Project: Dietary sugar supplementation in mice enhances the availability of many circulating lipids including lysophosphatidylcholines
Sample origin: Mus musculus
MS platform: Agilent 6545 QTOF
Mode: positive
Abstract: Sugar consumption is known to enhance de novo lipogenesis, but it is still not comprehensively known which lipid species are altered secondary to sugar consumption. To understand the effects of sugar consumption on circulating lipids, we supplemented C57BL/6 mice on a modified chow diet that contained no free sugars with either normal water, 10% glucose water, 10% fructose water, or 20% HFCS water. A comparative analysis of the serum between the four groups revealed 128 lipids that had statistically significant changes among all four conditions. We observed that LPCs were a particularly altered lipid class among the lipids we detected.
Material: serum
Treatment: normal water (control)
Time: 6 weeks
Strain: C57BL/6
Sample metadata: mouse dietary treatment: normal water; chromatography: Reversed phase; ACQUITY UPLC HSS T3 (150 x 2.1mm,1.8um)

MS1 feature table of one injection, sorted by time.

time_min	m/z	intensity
22.36	990.8	1.5e3
22.36	1086.8	1.1e3
22.36	989.8	7.0e2
22.36	817.6	6.6e2
22.36	1060.8	4.1e2
22.36	688.6	3.0e2
22.37	1021.7	1.4e3
22.37	1003.8	2.9e2
22.38	960.8	1.6e3
22.38	937.7	1.1e3
22.38	840.7	1.0e3
22.38	936.8	6.3e2
22.38	804.5	5.0e2
22.39	893.7	1.0e3
22.40	895.7	1.6e3
22.40	864.7	6.9e2
22.40	974.8	6.7e2
22.40	924.7	4.7e2
22.41	938.7	8.1e2
22.41	283.3	7.5e2
22.41	872.7	4.3e2
22.41	800.7	3.3e2
22.43	936.8	8.2e2
22.44	980.8	1.6e3
22.44	910.8	5.3e2
22.44	501.4	5.1e2
22.45	878.7	7.0e2
22.45	1057.7	3.1e2
22.45	1082.7	6.4e2
22.46	706.7	3.4e2
22.47	1020.8	2.0e3
22.47	1065.7	5.7e2
22.47	1048.8	5.5e2
22.47	1055.7	5.2e2
22.47	1066.7	4.7e2
22.47	948.8	3.9e2
22.47	744.5	3.1e2
22.48	954.8	8.6e2
22.49	663.6	8.6e2
22.49	841.7	6.3e2
22.50	367.3	3.9e2
22.50	998.8	1.8e3
22.50	1015.7	1.4e3
22.50	1052.9	1.3e3
22.50	621.5	3.0e2
22.51	663.6	1.3e3
22.51	1007.3	1.2e3
22.51	904.7	6.3e2
22.51	623.5	6.2e2
22.51	1033.7	5.5e2
22.51	277.2	4.7e2
22.51	951.8	3.4e2
22.52	295.2	8.9e2
22.52	1006.7	5.8e2
22.52	687.6	3.6e2
22.52	1088.9	3.4e2
22.53	369.4	1.1e3
22.53	1010.3	6.1e2
22.53	983.7	5.4e2
22.53	1054.9	3.4e2
22.53	735.6	3.0e2
22.54	950.7	1.3e3
22.54	788.7	3.5e2
22.54	820.7	3.4e2
22.55	1005.7	7.7e2
22.55	984.8	6.8e2
22.55	370.4	4.6e2
22.55	528.4	4.9e2
22.56	1032.7	8.7e2
22.56	283.3	8.3e2
22.56	776.7	3.2e2
22.57	936.8	1.9e3
22.57	965.7	8.9e2
22.58	965.8	4.6e2
22.58	284.3	3.3e2
22.60	871.7	9.5e2
22.60	529.5	5.9e2
22.60	776.7	4.8e2
22.60	913.7	7.0e2
22.61	982.7	4.4e2
22.61	791.7	3.2e2
22.62	854.7	3.9e2
22.63	1008.7	6.2e2
22.64	939.7	1.6e3
22.64	981.7	5.1e2
22.64	959.8	3.8e2
22.65	960.8	5.2e2
22.65	790.7	5.8e2
22.65	905.7	5.5e2
22.66	974.8	1.4e3
22.66	1078.9	8.7e2
22.66	776.7	7.8e2
22.66	941.7	4.5e2
22.67	930.8	1.6e3
22.67	999.7	1.4e3
22.67	991.7	1.1e3
22.67	706.6	2.9e2
22.68	912.8	1.3e3
22.68	1031.7	6.2e2
22.68	880.7	4.2e2
22.69	1024.8	1.0e3
22.69	1058.7	5.8e2
22.69	886.8	4.5e2
22.70	886.8	4.8e2
22.70	1044.8	2.8e2
22.70	1041.7	8.4e2
22.70	817.7	5.2e2
22.70	1010.8	4.3e2
22.70	748.5	3.9e2
22.73	623.5	4.0e2
22.74	965.8	1.4e3
22.74	816.7	1.0e3
22.75	952.8	1.3e3
22.75	880.7	6.7e2
22.75	843.7	1.6e3
22.75	913.8	7.0e2
22.75	733.6	3.4e2
22.76	966.8	1.4e3
22.76	847.7	3.8e2
22.76	927.8	3.5e2
22.78	1090.9	3.7e2
22.78	665.6	3.6e2
22.79	880.7	1.3e3
22.79	980.8	7.3e2
22.79	1009.7	4.7e2
22.79	730.6	3.9e2
22.80	767.7	3.7e2
22.81	965.7	1.6e3
22.81	752.7	1.1e3
22.81	599.5	3.9e2
22.82	980.8	6.1e2
22.82	958.8	3.7e2
22.83	934.8	4.1e2
22.84	766.7	7.3e2
22.84	967.7	6.5e2
22.84	440.4	4.2e2
22.84	1034.7	6.9e2
22.84	800.7	3.9e2
22.84	744.5	2.9e2
22.85	1000.8	9.7e2
22.86	1007.7	5.7e2
22.87	912.8	7.0e2
22.87	682.7	3.8e2
22.87	1050.8	3.5e2
22.88	1021.8	1.6e3
22.88	982.8	1.5e3
22.88	1054.9	1.5e3
22.88	1081.3	1.0e3
22.89	1042.9	1.0e3
22.89	484.4	4.7e2
22.90	1055.9	9.6e2
22.90	980.8	6.5e2
22.90	986.8	5.0e2
22.91	966.7	1.1e3
22.91	1035.7	4.9e2
22.93	856.7	7.8e2
22.94	862.8	7.5e2
22.94	812.6	3.8e2
22.94	792.7	1.1e3
22.94	908.8	6.0e2
22.94	911.7	4.2e2
22.95	792.6	3.1e2
22.96	937.7	4.7e2
22.97	888.8	1.1e3
22.97	958.7	3.1e2
22.98	984.7	6.6e2
22.98	515.4	4.1e2
22.99	849.7	5.5e2
22.99	706.6	4.2e2
22.99	959.8	3.2e2
22.99	745.8	3.7e2
23.00	1011.7	3.6e2
23.00	599.5	3.2e2
23.01	915.7	1.1e3
23.01	1067.9	8.0e2
23.01	951.8	8.0e2
23.02	776.7	8.7e2
23.02	936.7	4.6e2
23.02	621.5	3.1e2
23.04	928.8	1.9e3
23.04	961.8	4.9e2
23.04	936.6	3.4e2
23.04	1081.9	3.1e2
23.04	958.8	1.2e3
23.04	601.5	6.2e2
23.04	748.5	3.9e2
23.04	672.4	2.8e2
23.05	369.4	9.9e2
23.05	776.7	9.5e2
23.05	993.7	7.8e2
23.05	850.7	5.8e2
23.05	1068.9	4.0e2
23.05	1026.8	3.9e2
23.08	849.7	1.0e3
23.08	283.3	6.2e2
23.08	573.5	3.4e2
23.09	722.6	1.1e3
23.09	780.7	3.6e2
23.09	960.8	3.9e2
23.10	599.5	7.5e2
